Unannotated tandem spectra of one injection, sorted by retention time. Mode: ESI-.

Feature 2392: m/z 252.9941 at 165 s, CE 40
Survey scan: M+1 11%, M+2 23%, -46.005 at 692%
96.960 ... 49
117.020 ... 88
133.014 ... 30
139.002 ... 85
152.918 ... 44
157.000 ... 37
184.995 ... 100
199.211 ... 33

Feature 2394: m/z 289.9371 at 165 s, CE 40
159.135 ... 87
197.124 ... 100
248.749 ... 81
261.892 ... 99

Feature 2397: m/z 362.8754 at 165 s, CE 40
101.024 ... 36
215.096 ... 89
218.808 ... 35
294.980 ... 34
295.107 ... 100
300.982 ... 40
317.090 ... 33

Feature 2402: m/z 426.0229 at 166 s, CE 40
54.921 ... 29
78.959 ... 100
122.119 ... 31
128.980 ... 33
134.048 ... 33
158.926 ... 36
202.173 ... 39
220.261 ... 57
251.947 ... 37
300.987 ... 44
400.469 ... 31
426.028 ... 59

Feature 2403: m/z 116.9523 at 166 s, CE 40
50.087 ... 68
54.500 ... 59
57.570 ... 59
62.397 ... 100
72.923 ... 62
82.249 ... 64
87.959 ... 69
93.481 ... 64
108.140 ... 64

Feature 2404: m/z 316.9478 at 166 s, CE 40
112.986 ... 100
120.997 ... 34
139.002 ... 83
229.780 ... 35
248.908 ... 35
300.993 ... 68

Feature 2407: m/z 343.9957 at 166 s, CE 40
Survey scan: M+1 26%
75.972 ... 54
83.878 ... 52
150.042 ... 75
164.035 ... 88
232.023 ... 86
278.331 ... 59
300.010 ... 54
300.903 ... 63
300.987 ... 100
343.993 ... 66

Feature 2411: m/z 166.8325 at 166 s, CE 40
78.958 ... 9
95.013 ... 10
98.955 ... 22
102.999 ... 9
108.021 ... 19
123.045 ... 22
124.016 ... 11
125.024 ... 12
138.928 ... 97
139.041 ... 16
146.990 ... 12
152.011 ... 100
166.832 ... 63

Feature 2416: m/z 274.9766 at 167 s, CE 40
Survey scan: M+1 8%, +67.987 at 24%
123.013 ... 7
139.001 ... 100
174.917 ... 9
192.931 ... 12
206.989 ... 79

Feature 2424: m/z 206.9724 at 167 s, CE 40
59.013 ... 1
71.013 ... 1
73.029 ... 4
75.002 ... 5
86.969 ... 1
92.995 ... 2
101.024 ... 1
118.992 ... 27
122.894 ... 2
139.000 ... 100
161.045 ... 10
162.925 ... 15
162.959 ... 1
162.984 ... 41
163.000 ... 9
177.020 ... 2
192.044 ... 1
206.974 ... 12

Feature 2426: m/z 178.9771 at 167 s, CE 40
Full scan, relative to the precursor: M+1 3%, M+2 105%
50.942 ... 1
53.981 ... 1
59.013 ... 8
65.014 ... 2
71.013 ... 6
78.959 ... 2
81.032 ... 1
87.008 ... 3
89.024 ... 4
90.924 ... 1
90.997 ... 39
91.022 ... 3
92.995 ... 9
108.021 ... 2
122.959 ... 4
134.987 ... 100
135.019 ... 1
135.033 ... 1
135.045 ... 2
136.014 ... 13
150.885 ... 1
150.953 ... 10
151.004 ... 3
158.988 ... 1
161.047 ... 4
164.011 ... 2
178.979 ... 33

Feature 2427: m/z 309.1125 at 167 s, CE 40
59.013 ... 29
146.083 ... 57
296.811 ... 18
300.982 ... 86
309.114 ... 100

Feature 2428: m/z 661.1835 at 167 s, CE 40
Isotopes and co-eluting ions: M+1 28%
100.676 ... 15
117.655 ... 13
123.724 ... 16
164.669 ... 14
216.464 ... 38
216.490 ... 100
248.813 ... 14
300.985 ... 40
443.583 ... 15

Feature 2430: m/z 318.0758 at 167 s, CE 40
128.036 ... 100
221.843 ... 43
300.990 ... 84

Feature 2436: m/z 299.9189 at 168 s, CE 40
78.958 ... 13
79.100 ... 13
92.050 ... 17
96.960 ... 22
96.970 ... 18
217.252 ... 100

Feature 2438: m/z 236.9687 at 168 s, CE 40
67.016 ... 5
67.925 ... 5
73.029 ... 21
75.965 ... 4
96.959 ... 100
115.004 ... 6
117.018 ... 99
120.997 ... 14
132.991 ... 5
236.970 ... 16

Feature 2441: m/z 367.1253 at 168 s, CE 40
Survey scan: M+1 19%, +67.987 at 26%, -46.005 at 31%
61.896 ... 33
159.115 ... 48
202.049 ... 45
300.998 ... 100
316.875 ... 41
367.129 ... 87

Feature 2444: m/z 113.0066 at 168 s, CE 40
58.634 ... 83
60.243 ... 97
63.836 ... 82
71.863 ... 100
79.702 ... 95
94.209 ... 99

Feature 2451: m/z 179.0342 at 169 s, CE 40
53.058 ... 1
59.013 ... 9
71.013 ... 6
78.958 ... 2
85.029 ... 1
87.008 ... 5
89.023 ... 6
90.997 ... 39
91.022 ... 3
92.995 ... 9
94.993 ... 1
101.024 ... 2
108.021 ... 2
122.896 ... 2
122.959 ... 3
134.914 ... 1
134.987 ... 100
135.045 ... 1
136.014 ... 11
150.953 ... 11
151.004 ... 2
151.040 ... 2
161.046 ... 3
164.013 ... 2
179.036 ... 12

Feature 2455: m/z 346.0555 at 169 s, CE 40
78.959 ... 85
96.969 ... 38
126.953 ... 20
219.980 ... 19
300.991 ... 35
346.056 ... 100

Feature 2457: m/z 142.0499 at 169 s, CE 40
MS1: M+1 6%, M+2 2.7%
55.855 ... 70
62.363 ... 100
64.449 ... 88
65.768 ... 65
71.493 ... 68
84.510 ... 75
95.896 ... 73
108.927 ... 65

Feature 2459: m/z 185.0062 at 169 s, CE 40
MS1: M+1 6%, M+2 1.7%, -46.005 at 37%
57.975 ... 5
73.028 ... 29
99.008 ... 4
113.009 ... 1
116.994 ... 1
117.018 ... 100
131.020 ... 3
139.002 ... 2
140.900 ... 3
140.944 ... 2
141.092 ... 1
156.896 ... 3
156.999 ... 12
159.014 ... 4
185.005 ... 3

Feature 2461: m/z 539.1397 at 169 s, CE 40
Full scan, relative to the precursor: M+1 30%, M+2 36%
57.068 ... 10
65.943 ... 11
72.970 ... 11
178.856 ... 10
185.964 ... 11
192.795 ... 11
215.779 ... 100
300.979 ... 23
301.012 ... 12
305.331 ... 10
503.167 ... 19
539.142 ... 26

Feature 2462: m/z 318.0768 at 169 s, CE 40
62.353 ... 21
64.727 ... 16
82.342 ... 13
118.439 ... 14
128.035 ... 54
128.340 ... 15
161.608 ... 14
181.561 ... 16
218.511 ... 100
221.566 ... 16
249.515 ... 17
263.474 ... 14
318.080 ... 24

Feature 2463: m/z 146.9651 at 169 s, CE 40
50.828 ... 47
52.086 ... 37
58.155 ... 40
62.412 ... 100
63.725 ... 40
88.350 ... 47
93.888 ... 45
130.504 ... 44

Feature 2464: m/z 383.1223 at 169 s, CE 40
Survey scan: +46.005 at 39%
134.048 ... 9
180.069 ... 13
214.996 ... 100
281.919 ... 8
300.979 ... 21
359.898 ... 9
383.124 ... 10

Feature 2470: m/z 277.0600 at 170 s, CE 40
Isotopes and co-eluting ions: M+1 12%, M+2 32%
51.919 ... 20
192.823 ... 19
220.137 ... 100
262.818 ... 22

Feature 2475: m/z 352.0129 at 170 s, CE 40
119.858 ... 11
159.100 ... 13
166.869 ... 12
217.041 ... 100
300.975 ... 16
301.006 ... 18
301.821 ... 13
352.016 ... 31

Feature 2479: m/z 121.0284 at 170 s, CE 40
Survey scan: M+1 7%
62.371 ... 10
100.316 ... 8
114.718 ... 8
121.029 ... 100

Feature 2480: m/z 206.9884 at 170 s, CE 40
59.013 ... 1
73.028 ... 4
75.002 ... 7
85.029 ... 1
86.969 ... 1
92.995 ... 3
118.992 ... 30
120.991 ... 1
122.894 ... 2
138.975 ... 2
139.000 ... 100
161.045 ... 11
162.925 ... 13
162.982 ... 45
163.000 ... 8
192.044 ... 2
206.991 ... 17

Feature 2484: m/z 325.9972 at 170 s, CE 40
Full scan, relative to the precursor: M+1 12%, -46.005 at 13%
61.053 ... 11
117.019 ... 21
139.001 ... 13
177.064 ... 9
213.092 ... 10
215.906 ... 100
252.000 ... 22
279.995 ... 18
298.005 ... 24
300.997 ... 31

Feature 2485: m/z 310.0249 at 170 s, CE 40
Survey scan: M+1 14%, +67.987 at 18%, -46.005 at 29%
180.067 ... 20
190.020 ... 42
218.015 ... 34
219.912 ... 50
219.937 ... 50
264.019 ... 100
268.212 ... 21

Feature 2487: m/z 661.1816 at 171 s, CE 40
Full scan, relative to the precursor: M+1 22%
79.079 ... 15
216.872 ... 100
300.991 ... 30
411.141 ... 15
523.850 ... 14
529.790 ... 14
542.540 ... 14

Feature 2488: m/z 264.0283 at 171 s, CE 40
118.122 ... 21
119.050 ... 22
179.154 ... 20
180.066 ... 100
190.020 ... 31
216.880 ... 30
246.740 ... 23

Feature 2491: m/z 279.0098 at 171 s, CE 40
73.029 ... 26
117.018 ... 100
270.880 ... 10
279.011 ... 17

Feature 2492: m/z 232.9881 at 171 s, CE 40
96.960 ... 13
96.969 ... 14
136.933 ... 11
145.008 ... 82
164.927 ... 22
188.946 ... 9
188.998 ... 100
214.917 ... 41
232.987 ... 96

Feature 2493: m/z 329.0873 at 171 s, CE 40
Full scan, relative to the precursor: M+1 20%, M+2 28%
61.987 ... 100
64.954 ... 43
122.038 ... 40
147.045 ... 44
167.036 ... 83
300.996 ... 85

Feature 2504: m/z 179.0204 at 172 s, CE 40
59.013 ... 8
71.013 ... 5
78.959 ... 1
87.008 ... 4
89.018 ... 1
89.024 ... 5
90.997 ... 41
91.022 ... 2
92.995 ... 7
108.021 ... 2
122.959 ... 3
134.987 ... 100
135.046 ... 2
136.014 ... 6
141.021 ... 1
150.953 ... 11
151.040 ... 2
158.990 ... 2
161.045 ... 2
164.012 ... 2
179.020 ... 21

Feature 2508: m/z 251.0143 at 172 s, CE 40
50.823 ... 10
56.102 ... 9
62.398 ... 13
70.586 ... 11
77.708 ... 10
82.540 ... 10
106.779 ... 9
121.516 ... 12
183.028 ... 12
206.006 ... 10
215.732 ... 100

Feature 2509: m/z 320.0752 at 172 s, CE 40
113.992 ... 42
117.019 ... 100
128.036 ... 43
130.065 ... 41
143.047 ... 90
165.917 ... 45
301.007 ... 50

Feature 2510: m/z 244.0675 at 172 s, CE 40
75.915 ... 34
127.871 ... 41
216.076 ... 100
244.071 ... 98

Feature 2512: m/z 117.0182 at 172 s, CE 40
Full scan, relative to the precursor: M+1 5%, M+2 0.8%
62.578 ... 100
70.816 ... 94
81.430 ... 95
94.757 ... 88

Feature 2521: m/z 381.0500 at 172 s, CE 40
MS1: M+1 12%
96.960 ... 69
214.846 ... 38
214.894 ... 24
381.050 ... 100

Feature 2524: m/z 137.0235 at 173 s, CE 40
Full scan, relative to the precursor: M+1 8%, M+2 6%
62.381 ... 92
63.569 ... 100
69.583 ... 76

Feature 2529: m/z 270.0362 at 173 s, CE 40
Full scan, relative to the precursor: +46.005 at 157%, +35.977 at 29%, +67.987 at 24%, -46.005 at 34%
54.980 ... 13
69.953 ... 16
107.050 ... 29
117.019 ... 32
135.897 ... 15
196.126 ... 15
202.048 ... 100
270.040 ... 21

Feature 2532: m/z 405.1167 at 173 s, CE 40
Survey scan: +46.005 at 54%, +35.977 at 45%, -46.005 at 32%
111.019 ... 100
197.982 ... 20
200.974 ... 24
248.812 ... 17
249.059 ... 21
309.241 ... 22
338.731 ... 24

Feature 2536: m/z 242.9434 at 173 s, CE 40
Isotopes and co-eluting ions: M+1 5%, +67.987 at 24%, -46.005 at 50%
87.008 ... 8
97.882 ... 4
110.025 ... 5
118.966 ... 14
146.960 ... 73
164.895 ... 3
174.955 ... 100

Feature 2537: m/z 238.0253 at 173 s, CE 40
92.066 ... 8
119.867 ... 8
136.077 ... 8
138.056 ... 33
150.057 ... 11
163.040 ... 16
176.072 ... 9
180.066 ... 89
194.084 ... 14
215.045 ... 100
238.026 ... 54

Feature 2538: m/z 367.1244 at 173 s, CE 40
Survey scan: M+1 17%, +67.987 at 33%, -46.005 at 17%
56.009 ... 49
115.916 ... 49
160.205 ... 47
300.997 ... 69
308.691 ... 49
367.128 ... 100

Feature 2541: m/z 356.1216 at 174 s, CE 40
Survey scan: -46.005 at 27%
84.012 ... 18
89.024 ... 55
143.170 ... 17
167.112 ... 15
215.956 ... 100
215.982 ... 61
300.985 ... 46

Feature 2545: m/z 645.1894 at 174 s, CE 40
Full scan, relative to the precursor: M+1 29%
99.057 ... 25
217.881 ... 100
217.907 ... 62
291.757 ... 24
300.979 ... 27
301.011 ... 28
327.159 ... 30
396.385 ... 32

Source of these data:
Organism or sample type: Triticum aestivum
MS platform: Thermo Q Exactive HF-X Orbitrap
Method: negative polarity, C18
Extract: 80% methanol
Material: grain
Strain: Zhoumai 22
This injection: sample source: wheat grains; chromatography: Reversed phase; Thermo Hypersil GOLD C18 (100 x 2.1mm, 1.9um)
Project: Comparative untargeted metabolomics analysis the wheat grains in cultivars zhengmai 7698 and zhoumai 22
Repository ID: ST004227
